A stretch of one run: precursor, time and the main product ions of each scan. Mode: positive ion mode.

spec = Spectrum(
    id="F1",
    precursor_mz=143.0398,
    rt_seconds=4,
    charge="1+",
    peak_list=[(60.9870,0.03),(78.9973,0.07),(84.9599,0.46),(97.0078,0.23),(102.0133,0.08),(102.9704,0.07),(120.0238,1.00)]
)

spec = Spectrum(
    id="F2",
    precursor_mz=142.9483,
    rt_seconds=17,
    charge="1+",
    peak_list=[(72.9376,0.04),(78.9974,0.05),(84.9599,0.44),(97.0078,0.23),(102.0132,0.06),(102.9702,0.07),(113.9639,0.03),(118.9676,0.13),(120.0238,1.00)]
)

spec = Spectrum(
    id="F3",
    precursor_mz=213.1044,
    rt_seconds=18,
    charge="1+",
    peak_list=[(62.9823,0.07),(124.9377,0.06),(134.0602,0.17),(168.9542,0.05),(172.9526,0.04),(195.0805,0.07),(196.0778,1.00),(197.0815,0.04),(213.1041,0.04)]
)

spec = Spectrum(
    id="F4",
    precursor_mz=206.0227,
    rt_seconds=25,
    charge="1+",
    peak_list=[(56.9654,0.05),(120.0465,0.04),(155.0113,0.03),(173.0225,0.15),(182.1850,0.04),(183.0065,1.00),(184.9860,0.31),(206.0224,0.07)]
)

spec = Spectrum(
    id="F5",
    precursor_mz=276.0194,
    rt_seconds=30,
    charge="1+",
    peak_list=[(55.9350,0.14),(141.9715,0.13),(211.9774,0.14),(223.9426,0.06),(225.9556,0.12),(229.9878,0.09),(234.9928,1.00),(235.9967,0.07),(253.0030,0.33)]
)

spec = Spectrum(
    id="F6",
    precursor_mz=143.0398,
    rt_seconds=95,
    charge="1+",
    peak_list=[(60.9870,0.03),(78.9973,0.07),(84.9599,0.39),(97.0077,0.26),(102.0131,0.08),(102.9703,0.06),(120.0237,1.00)]
)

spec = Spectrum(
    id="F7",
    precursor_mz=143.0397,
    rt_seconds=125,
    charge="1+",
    peak_list=[(60.9869,0.04),(78.9972,0.07),(84.9599,0.27),(97.0077,0.23),(102.0131,0.09),(102.9704,0.04),(120.0237,1.00)]
)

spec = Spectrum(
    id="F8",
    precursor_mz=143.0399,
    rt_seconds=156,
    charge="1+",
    peak_list=[(60.9582,0.04),(60.9870,0.04),(78.9974,0.07),(79.0182,0.08),(84.9599,0.16),(97.0078,0.23),(102.0131,0.09),(102.9705,0.03),(120.0238,1.00)]
)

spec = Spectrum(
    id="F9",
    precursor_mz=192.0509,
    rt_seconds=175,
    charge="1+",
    peak_list=[(150.0448,0.07),(151.0243,0.25),(151.0421,0.10),(152.0244,0.04),(167.0560,0.05),(168.0558,0.22),(169.0349,1.00),(169.0522,0.24),(170.0352,0.12),(171.0319,0.09)]
)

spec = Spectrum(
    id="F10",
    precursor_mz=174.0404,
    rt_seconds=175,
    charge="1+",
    peak_list=[(62.9046,0.05),(98.9682,0.05),(122.0196,0.33),(132.0037,0.06),(132.0810,0.12),(150.0146,0.57),(151.0245,0.24),(168.9848,0.31),(169.0351,1.00)]
)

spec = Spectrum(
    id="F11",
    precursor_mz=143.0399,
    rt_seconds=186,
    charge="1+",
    peak_list=[(60.9582,0.04),(78.9973,0.05),(79.0182,0.14),(84.9600,0.14),(88.0233,0.06),(97.0078,0.24),(102.0131,0.08),(120.0238,1.00)]
)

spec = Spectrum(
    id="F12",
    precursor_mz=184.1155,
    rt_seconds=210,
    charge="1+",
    peak_list=[(60.9581,0.62),(61.0109,0.14),(64.8942,0.04),(75.0264,0.05),(77.0059,0.13),(79.0212,0.07),(81.0702,0.22),(84.9599,1.00),(93.0370,0.05),(95.0161,0.35),(101.9498,0.07),(101.9842,0.16),(102.9703,0.14),(118.9673,0.05),(119.9605,0.04),(119.9947,0.07),(125.9863,0.07),(143.9970,0.15),(161.0996,0.32),(162.0074,0.15)]
)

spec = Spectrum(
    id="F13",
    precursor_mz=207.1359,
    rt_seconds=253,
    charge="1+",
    peak_list=[(84.9599,1.00),(102.9704,0.15),(120.9812,0.04),(125.9864,0.16),(143.9970,0.29)]
)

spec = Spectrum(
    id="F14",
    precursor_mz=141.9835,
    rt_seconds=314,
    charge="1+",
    peak_list=[(56.9653,0.07),(59.9307,0.08),(60.9582,0.19),(70.0130,0.22),(72.9375,0.07),(75.1002,0.03),(78.9973,0.07),(79.0181,1.00),(88.0233,0.42),(97.0078,0.21),(102.0129,0.10),(113.9637,0.05),(118.9676,0.55),(120.0237,1.00)]
)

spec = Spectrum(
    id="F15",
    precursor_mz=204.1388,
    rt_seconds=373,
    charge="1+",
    peak_list=[(72.9373,0.09),(113.9638,1.00),(131.9743,0.36),(139.9823,0.03),(154.9907,0.07),(204.1388,0.54)]
)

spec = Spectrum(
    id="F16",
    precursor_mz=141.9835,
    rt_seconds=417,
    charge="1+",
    peak_list=[(56.9653,0.07),(59.9307,0.07),(60.9581,0.10),(70.0129,0.25),(72.9373,0.04),(75.1000,0.05),(79.0181,1.00),(88.0233,0.45),(118.9675,0.34),(120.0237,0.07)]
)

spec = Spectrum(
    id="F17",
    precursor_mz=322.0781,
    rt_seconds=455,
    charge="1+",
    peak_list=[(91.0576,0.03),(280.0548,0.03),(281.0503,0.11),(283.0313,0.18),(299.0615,1.00),(300.0624,0.18)]
)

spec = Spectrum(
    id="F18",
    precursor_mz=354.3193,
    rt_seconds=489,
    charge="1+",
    peak_list=[(61.0109,0.34),(62.9903,0.09),(71.0859,0.24),(75.0266,0.12),(77.0056,0.29),(79.0214,0.62),(93.0368,0.56),(95.0160,1.00),(100.9453,0.06),(117.0732,0.61),(121.0682,0.09),(131.0681,0.06),(131.0887,0.60),(135.0836,0.12),(140.0635,0.06),(172.0214,0.06),(245.1223,0.06),(302.9717,0.06),(308.8998,0.08),(313.2914,0.27),(331.3034,0.46),(331.9147,0.08)]
)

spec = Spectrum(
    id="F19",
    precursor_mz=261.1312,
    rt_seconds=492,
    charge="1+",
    peak_list=[(58.0660,0.06),(85.9617,0.06),(261.1329,1.00)]
)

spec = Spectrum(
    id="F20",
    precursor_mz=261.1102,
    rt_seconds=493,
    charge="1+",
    peak_list=[(76.9432,0.12),(85.9058,0.12),(97.8949,0.13),(183.0706,0.12),(261.1066,1.00)]
)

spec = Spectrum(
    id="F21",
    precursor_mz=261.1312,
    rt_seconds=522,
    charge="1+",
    peak_list=[(176.8292,0.04),(239.1620,0.04),(261.1315,1.00)]
)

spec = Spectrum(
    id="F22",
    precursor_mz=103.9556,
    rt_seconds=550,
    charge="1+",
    peak_list=[(58.0656,0.39),(61.0401,0.24),(62.9296,1.00)]
)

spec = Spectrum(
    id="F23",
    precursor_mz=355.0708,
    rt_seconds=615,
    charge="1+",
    peak_list=[(50.9163,0.05),(73.0474,0.61),(91.0576,1.00),(172.8775,0.09),(285.0093,0.62),(355.0730,0.56)]
)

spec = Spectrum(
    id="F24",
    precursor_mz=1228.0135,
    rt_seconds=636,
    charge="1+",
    peak_list=[(57.9167,0.04),(117.0175,0.04),(281.2946,0.33),(282.2791,0.92),(283.2801,0.05),(299.3059,0.23),(309.3270,0.36),(310.3105,1.00),(327.3372,0.18),(565.5684,0.25),(947.8608,0.07)]
)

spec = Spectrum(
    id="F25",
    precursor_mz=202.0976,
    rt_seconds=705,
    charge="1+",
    peak_list=[(72.9374,0.08),(112.9669,0.05),(113.9638,1.00),(131.9744,0.35),(154.9903,0.08),(162.1028,0.06),(163.0971,0.07)]
)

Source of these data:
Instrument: Q Exactive
This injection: run type: standard; material: Sigma chemical standard mixture; method: C18 reversed-phase UHPLC, Q Exactive, LC-MS/MS
Data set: ONR - Primary - Standards
Repository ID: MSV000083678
